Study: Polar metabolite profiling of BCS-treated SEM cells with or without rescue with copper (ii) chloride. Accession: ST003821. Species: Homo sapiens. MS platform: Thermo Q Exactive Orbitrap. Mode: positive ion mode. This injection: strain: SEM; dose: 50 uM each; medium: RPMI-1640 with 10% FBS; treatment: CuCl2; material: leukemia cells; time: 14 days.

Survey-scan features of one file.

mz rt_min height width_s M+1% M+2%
322.909 13.52 8.3e4 64 - -
619.942 13.52 6.6e4 11 - -
988.995 13.62 9.6e4 20 - -
400.886 13.62 8.2e4 67 - -
933.665 13.65 1.1e5 18 - -
933.942 13.67 7.7e4 14 - -
382.875 13.67 6.7e4 67 - -
988.701 13.70 2.3e5 17 - -
988.642 13.70 2.2e5 21 - -
988.583 13.70 1.7e5 18 - -
988.464 13.70 1.7e5 24 - -
988.759 13.70 1.5e5 18 - -
988.406 13.72 1.7e5 15 - -
988.934 13.72 9.9e4 20 - -
304.899 13.72 6.4e4 70 - -
988.524 13.78 1.6e5 14 - -
988.817 13.80 1.5e5 18 - -
933.886 13.80 1.1e5 14 - -
933.719 13.80 9.9e4 21 - -
933.775 13.83 1.7e5 15 - -
216.632 13.85 7.0e4 17 - -
194.045 13.90 5.0e5 11 9 -
212.055 13.90 3.7e5 11 - -
380.128 13.90 2.8e5 11 - -
385.071 13.90 1.3e5 14 - -
422.035 13.90 1.2e5 11 - -
555.143 13.93 7.4e5 9 18 -
366.039 13.93 6.5e5 15 14 -
276.071 13.93 5.4e5 11 - -
476.195 13.93 5.1e5 9 17 -
246.181 13.93 5.0e5 17 13 -
286.055 13.93 4.1e5 11 15 -
258.060 13.93 2.8e5 11 - -
388.021 13.93 1.9e5 14 - -
687.105 13.93 1.7e5 9 - -
250.051 13.93 1.7e5 58 - -
468.181 13.93 1.5e5 8 - -
382.014 13.93 1.3e5 12 - -
240.050 13.93 1.3e5 9 - -
401.048 13.93 1.2e5 14 - -
425.139 13.93 1.2e5 9 - -
492.182 13.93 1.1e5 8 - -
660.170 13.93 1.1e5 8 - -
464.003 13.93 1.0e5 12 - -
830.751 13.93 9.7e4 11 - -
407.053 13.93 9.3e4 14 - -
828.084 13.93 9.3e4 50 - -
681.094 13.93 8.9e4 8 - -
176.034 13.93 8.1e4 8 - -
400.052 13.93 8.1e4 9 - -
426.049 13.93 7.3e4 8 - -
423.030 13.93 7.0e4 14 - -
620.068 13.93 6.9e4 9 - -
84.044 13.93 6.7e4 21 - -
155.133 13.93 6.5e4 12 - -
179.064 13.93 6.2e4 449 - -
714.471 13.95 1.0e5 33 - -
709.643 13.95 8.7e4 32 - -
84.081 13.95 8.0e4 23 - -
828.252 13.95 7.9e4 33 - -
154.124 13.98 5.3e5 17 - -
136.100 13.98 2.8e5 17 - -
90.094 13.98 2.2e5 17 - -
621.440 13.98 1.5e5 29 - -
366.213 13.98 1.3e5 15 - -
827.918 13.98 1.1e5 18 - -
779.512 13.98 8.7e4 12 - -
413.020 13.98 7.5e4 455 - -
714.555 14.00 1.5e5 17 - -
154.130 14.00 1.5e5 18 - -
621.188 14.00 1.2e5 26 - -
89.071 14.00 7.1e4 425 - -
155.120 14.00 6.8e4 12 - -
73.065 14.03 8.6e4 269 - -
202.144 14.03 6.7e4 406 - -
199.091 14.05 1.7e5 17 - -
177.109 14.05 1.5e5 20 - -
714.721 14.08 1.8e5 33 - -
714.888 14.08 1.2e5 39 - -
172.170 14.08 9.2e4 506 - -
618.069 14.08 6.6e4 26 - -
779.786 14.08 6.2e4 11 - -
714.805 14.10 1.4e5 35 - -
779.603 14.13 9.6e4 30 - -
714.972 14.13 8.8e4 17 - -
706.221 14.13 6.3e4 21 - -
830.585 14.15 6.7e4 23 - -
779.694 14.18 7.2e4 30 - -
766.767 14.28 8.8e4 20 - -
621.564 14.28 6.2e4 30 - -
714.638 14.31 1.4e5 33 - -
712.358 14.31 1.3e5 26 - -
100.087 14.31 9.1e4 44 - -
435.218 14.31 6.2e4 53 - -
710.359 14.33 1.3e5 42 - -
286.248 14.36 7.5e4 29 - -
70.065 14.38 2.2e5 8 - -
185.118 14.41 2.4e5 14 - -
712.501 14.41 1.1e5 27 - -
173.999 14.41 6.4e4 29 - -
828.419 14.41 6.1e4 30 - -
710.215 14.43 2.1e5 8 - -
709.643 14.43 1.2e5 17 - -
175.112 14.46 5.4e5 24 - -
185.135 14.46 1.9e5 21 - -
712.071 14.46 1.4e5 18 - -
175.103 14.46 8.9e4 21 - -
372.317 14.46 7.0e4 99 - -
158.092 14.48 7.5e5 24 7 -
130.097 14.48 6.7e5 14 8 -
70.065 14.48 3.0e5 8 - -
179.091 14.48 9.8e4 18 - -
175.111 14.51 5.4e5 21 - -
253.096 14.51 1.5e5 27 - -
623.314 14.51 1.1e5 14 - -
830.918 14.51 8.2e4 12 - -
213.075 14.51 7.7e4 18 - -
197.101 14.53 7.5e5 18 8 -
175.127 14.53 5.8e5 26 - -
175.125 14.53 3.5e5 27 - -
116.071 14.53 3.0e5 29 - -
175.108 14.53 2.4e5 17 - -
185.136 14.53 2.3e5 18 - -
175.131 14.53 1.5e5 23 - -
229.091 14.53 1.5e5 18 - -
187.097 14.53 6.9e4 384 - -
391.051 14.53 6.7e4 20 - -
684.196 14.53 6.2e4 137 - -
207.109 14.56 3.2e5 20 - -
219.083 14.56 2.8e5 18 - -
167.104 14.56 2.6e5 24 - -
75.075 14.56 1.2e5 23 - -
122.084 14.56 9.8e4 23 - -
386.205 14.56 9.4e4 15 - -
238.115 14.56 8.8e4 20 - -
827.917 14.56 8.8e4 6 - -
176.249 14.56 7.5e4 23 - -
263.104 14.56 6.8e4 26 - -
175.134 14.56 6.2e4 24 - -
184.130 14.58 4.4e5 27 - -
138.105 14.58 2.9e5 26 - -
175.129 14.58 1.9e5 26 - -
187.131 14.58 1.3e5 27 - -
175.106 14.58 9.0e4 20 - -
174.001 14.58 7.7e4 20 - -
295.210 14.58 7.6e4 145 - -
153.127 14.58 7.1e4 432 - -
157.108 14.61 9.5e4 30 - -
186.133 14.61 6.4e4 18 - -
830.585 14.61 6.2e4 17 - -
175.113 14.63 4.5e5 12 - -
367.092 14.63 1.4e5 50 - -
828.252 14.63 8.2e4 29 - -
428.035 14.63 7.2e4 18 - -
82.014 14.63 6.1e4 43 - -
391.959 14.68 1.1e5 215 - -
124.097 14.71 6.3e4 24 - -
100.076 14.73 1.3e5 513 - -
304.899 14.78 7.9e4 241 - -
139.075 14.99 1.0e5 510 - -
623.313 14.99 7.9e4 21 - -
711.929 14.99 6.7e4 15 - -
189.135 15.01 3.9e5 20 - -
163.071 15.17 6.1e4 100 - -
293.174 15.22 6.1e4 235 - -
400.886 15.24 1.0e5 247 - -
830.752 15.24 8.6e4 29 - -
828.253 15.27 7.2e4 17 - -
712.215 15.29 1.4e5 8 - -
712.071 15.29 1.1e5 53 - -
113.071 15.32 2.7e5 84 - -
218.186 15.32 2.5e5 137 - -
129.066 15.32 1.0e5 55 - -
322.909 15.32 1.0e5 209 - -
828.085 15.37 8.7e4 117 - -
712.358 15.42 1.4e5 50 - -
617.943 15.42 6.2e4 44 - -
146.092 15.47 2.1e5 38 - -
365.205 15.50 7.2e4 116 - -
623.313 15.50 6.7e4 30 - -
186.149 15.55 7.6e4 344 - -
709.929 15.60 2.3e5 23 - -
388.341 15.62 7.0e4 456 - -
618.068 15.67 1.0e5 12 - -
621.564 15.67 9.0e4 91 - -
428.274 15.67 8.4e4 87 - -
382.875 15.67 8.2e4 203 - -
279.093 15.67 7.8e4 452 - -
828.253 15.67 7.3e4 50 - -
315.174 15.70 6.5e5 107 27 -
74.096 15.70 6.0e5 229 - -
202.180 15.70 3.7e5 531 - -
112.087 15.70 2.0e5 142 - -
621.439 15.70 1.5e5 8 - -
383.216 15.70 1.2e5 199 - -
284.196 15.70 1.1e5 76 - -
198.112 15.70 1.1e5 116 - -
212.084 15.70 9.1e4 61 - -
154.086 15.70 8.8e4 185 - -
112.076 15.70 8.3e4 142 - -
